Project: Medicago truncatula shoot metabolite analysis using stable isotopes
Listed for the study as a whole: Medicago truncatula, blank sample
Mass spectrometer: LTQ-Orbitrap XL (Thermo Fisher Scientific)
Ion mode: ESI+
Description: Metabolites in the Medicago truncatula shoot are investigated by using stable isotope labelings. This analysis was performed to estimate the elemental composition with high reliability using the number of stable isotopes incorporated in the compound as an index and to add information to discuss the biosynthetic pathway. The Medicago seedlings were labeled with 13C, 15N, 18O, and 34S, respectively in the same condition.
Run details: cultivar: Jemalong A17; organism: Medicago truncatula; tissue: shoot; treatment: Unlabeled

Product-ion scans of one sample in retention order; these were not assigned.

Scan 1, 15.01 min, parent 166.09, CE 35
strong (>30%): 120.07
medium (5-30%): 149.07

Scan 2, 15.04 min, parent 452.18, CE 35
strong (>30%): 237.17 267.10 302.86
medium (5-30%): 141.06 177.12 181.08 207.15 219.17 231.20 249.02 255.12 259.10 272.32 273.08 277.12 295.18 305.14 319.96 434.19
weak (<5%): 145.12 189.13 217.04 241.03 284.98 294.30 339.08 381.16 399.16

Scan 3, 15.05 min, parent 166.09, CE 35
strong (>30%): 120.05
medium (5-30%): 149.09

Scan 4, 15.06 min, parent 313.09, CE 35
strong (>30%): 203.08
weak (<5%): 249.07 295.22

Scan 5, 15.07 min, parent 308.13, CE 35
strong (>30%): 111.01 255.03 272.87
medium (5-30%): 237.21 261.21 290.78
weak (<5%): 163.03 289.15 290.10

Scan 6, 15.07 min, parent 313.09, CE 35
strong (>30%): 203.08
weak (<5%): 267.09 295.19

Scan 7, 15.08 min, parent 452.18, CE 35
strong (>30%): 237.14 267.06 272.92 303.04
medium (5-30%): 141.02 177.10 207.09 217.07 219.22 231.16 241.06 249.07 255.10 259.01 277.00 294.45 295.10 302.43 305.26 320.06 399.05 434.30
weak (<5%): 162.98 181.06 234.97 284.84 339.06 381.02

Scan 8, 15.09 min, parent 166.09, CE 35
strong (>30%): 120.04
medium (5-30%): 149.06

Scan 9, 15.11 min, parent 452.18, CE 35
strong (>30%): 237.19 267.12 273.12 303.00
medium (5-30%): 141.01 162.90 177.20 207.08 217.00 219.17 231.24 249.15 255.03 259.02 277.06 294.32 294.99 302.36 305.23 319.81 399.03 434.23
weak (<5%): 199.13 235.05 272.51 284.91 339.01 381.15

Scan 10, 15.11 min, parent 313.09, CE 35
strong (>30%): 203.12
medium (5-30%): 295.25
weak (<5%): 267.29 294.56

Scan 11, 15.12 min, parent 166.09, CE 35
strong (>30%): 120.05
medium (5-30%): 149.08

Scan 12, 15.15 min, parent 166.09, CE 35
strong (>30%): 120.08
medium (5-30%): 149.11

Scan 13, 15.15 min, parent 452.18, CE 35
strong (>30%): 237.12 267.21 302.87 306.18
medium (5-30%): 141.08 177.15 207.09 216.96 219.14 231.22 241.16 249.16 255.01 259.14 272.99 277.01 295.18 305.18 313.20 319.98 349.21 389.14 399.00 434.29 443.04
weak (<5%): 235.07 294.44 338.87

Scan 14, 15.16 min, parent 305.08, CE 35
strong (>30%): 158.10 261.12 287.11
medium (5-30%): 259.12
weak (<5%): 146.09 202.14 243.12

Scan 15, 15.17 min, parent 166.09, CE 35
strong (>30%): 120.07 125.92
medium (5-30%): 121.13 149.05

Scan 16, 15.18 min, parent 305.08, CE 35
strong (>30%): 158.11 261.13 287.09
weak (<5%): 202.15 243.11 259.20

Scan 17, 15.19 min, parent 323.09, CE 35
strong (>30%): 305.05
weak (<5%): 259.87 277.02 305.97

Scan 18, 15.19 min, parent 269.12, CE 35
strong (>30%): 209.11 251.17 252.17
medium (5-30%): 113.12 191.22 210.15
weak (<5%): 112.33 163.08 227.28 241.22 260.11

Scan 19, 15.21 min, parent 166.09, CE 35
strong (>30%): 120.06
medium (5-30%): 121.10 125.90 149.06
weak (<5%): 144.64

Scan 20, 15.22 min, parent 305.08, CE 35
strong (>30%): 158.10 261.16 287.06
medium (5-30%): 259.15
weak (<5%): 202.25 243.15

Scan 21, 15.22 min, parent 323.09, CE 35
strong (>30%): 305.05
weak (<5%): 146.18 193.09 259.97 277.24 287.26 294.90 306.10 314.33

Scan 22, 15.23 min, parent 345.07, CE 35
strong (>30%): 301.14
medium (5-30%): 327.29
weak (<5%): 283.18 299.20 326.35

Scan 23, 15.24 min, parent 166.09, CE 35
strong (>30%): 120.04
medium (5-30%): 121.07 126.05 149.06
weak (<5%): 144.30

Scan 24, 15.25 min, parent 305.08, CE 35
strong (>30%): 158.05 261.09 287.09
medium (5-30%): 259.17
weak (<5%): 146.04 202.11 243.16 269.21

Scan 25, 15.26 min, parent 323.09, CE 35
strong (>30%): 305.03
medium (5-30%): 146.09 277.06 306.01
weak (<5%): 173.24 236.11 251.27 259.02 260.10 263.16 266.25 273.25 278.31 279.26 281.28 281.93 287.24 291.42 292.58 293.34 295.20 300.96 307.29 313.55 314.38

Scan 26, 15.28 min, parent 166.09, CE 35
strong (>30%): 120.04
medium (5-30%): 121.09 125.92
weak (<5%): 149.06

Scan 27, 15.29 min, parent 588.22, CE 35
strong (>30%): 327.26 456.22 570.20 571.18
medium (5-30%): 227.26 244.17 344.22 345.32 553.25
weak (<5%): 226.29 474.27

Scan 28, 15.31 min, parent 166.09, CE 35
strong (>30%): 120.08
medium (5-30%): 121.06
weak (<5%): 126.04 149.02

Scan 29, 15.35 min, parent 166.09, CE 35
strong (>30%): 120.06
medium (5-30%): 121.12
weak (<5%): 149.15

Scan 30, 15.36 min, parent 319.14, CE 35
strong (>30%): 157.13
medium (5-30%): 147.89 149.17 185.13 263.18 273.10 274.18 275.09 278.05 281.66 283.10 286.97 289.27 291.51 300.65 301.30 302.30 309.76 310.46 319.21
weak (<5%): 171.02 187.25 199.23 233.43 261.26 269.27 276.20 290.54

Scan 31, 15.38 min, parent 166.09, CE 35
strong (>30%): 120.07
medium (5-30%): 121.08 149.02

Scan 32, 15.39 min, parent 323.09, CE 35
strong (>30%): 146.07 304.99

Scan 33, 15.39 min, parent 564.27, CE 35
strong (>30%): 166.08
medium (5-30%): 325.00
weak (<5%): 435.25 490.01 546.05

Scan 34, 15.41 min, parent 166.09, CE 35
strong (>30%): 120.09
medium (5-30%): 121.09
weak (<5%): 149.06

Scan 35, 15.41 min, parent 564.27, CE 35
strong (>30%): 166.04
weak (<5%): 325.07 399.18 435.10 545.76

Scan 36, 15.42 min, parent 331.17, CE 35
strong (>30%): 166.07
medium (5-30%): 120.11 313.22
weak (<5%): 273.23 314.23

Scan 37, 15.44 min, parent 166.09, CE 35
strong (>30%): 120.09
medium (5-30%): 121.08
weak (<5%): 149.01

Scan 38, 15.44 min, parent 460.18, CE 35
strong (>30%): 166.10

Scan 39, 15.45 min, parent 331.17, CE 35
strong (>30%): 166.10
medium (5-30%): 120.10 313.22
weak (<5%): 314.32

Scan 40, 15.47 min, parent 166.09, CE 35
strong (>30%): 120.03
medium (5-30%): 121.05
weak (<5%): 149.01

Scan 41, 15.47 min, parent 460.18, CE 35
strong (>30%): 166.08

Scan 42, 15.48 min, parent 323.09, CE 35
strong (>30%): 146.15
medium (5-30%): 305.03
weak (<5%): 304.40

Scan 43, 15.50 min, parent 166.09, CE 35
strong (>30%): 120.10
medium (5-30%): 121.11 148.93

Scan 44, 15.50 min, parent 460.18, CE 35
strong (>30%): 166.10

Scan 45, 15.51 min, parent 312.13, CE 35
strong (>30%): 276.92
medium (5-30%): 231.18 249.17 259.13
weak (<5%): 104.98 127.12 230.57 248.41

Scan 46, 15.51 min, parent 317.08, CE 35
strong (>30%): 273.23
medium (5-30%): 231.18 271.17
weak (<5%): 227.14 248.14

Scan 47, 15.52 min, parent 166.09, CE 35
strong (>30%): 120.04
medium (5-30%): 121.14 149.09

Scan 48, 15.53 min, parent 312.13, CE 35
strong (>30%): 276.93
medium (5-30%): 231.00 249.00 259.15
weak (<5%): 105.07 126.99 248.38

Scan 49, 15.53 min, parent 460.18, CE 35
strong (>30%): 166.03
weak (<5%): 313.24

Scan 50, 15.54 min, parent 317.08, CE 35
strong (>30%): 273.12
medium (5-30%): 231.14
weak (<5%): 227.05 248.15 255.23 271.27 299.00

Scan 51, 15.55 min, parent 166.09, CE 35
strong (>30%): 120.05
medium (5-30%): 121.06 149.02
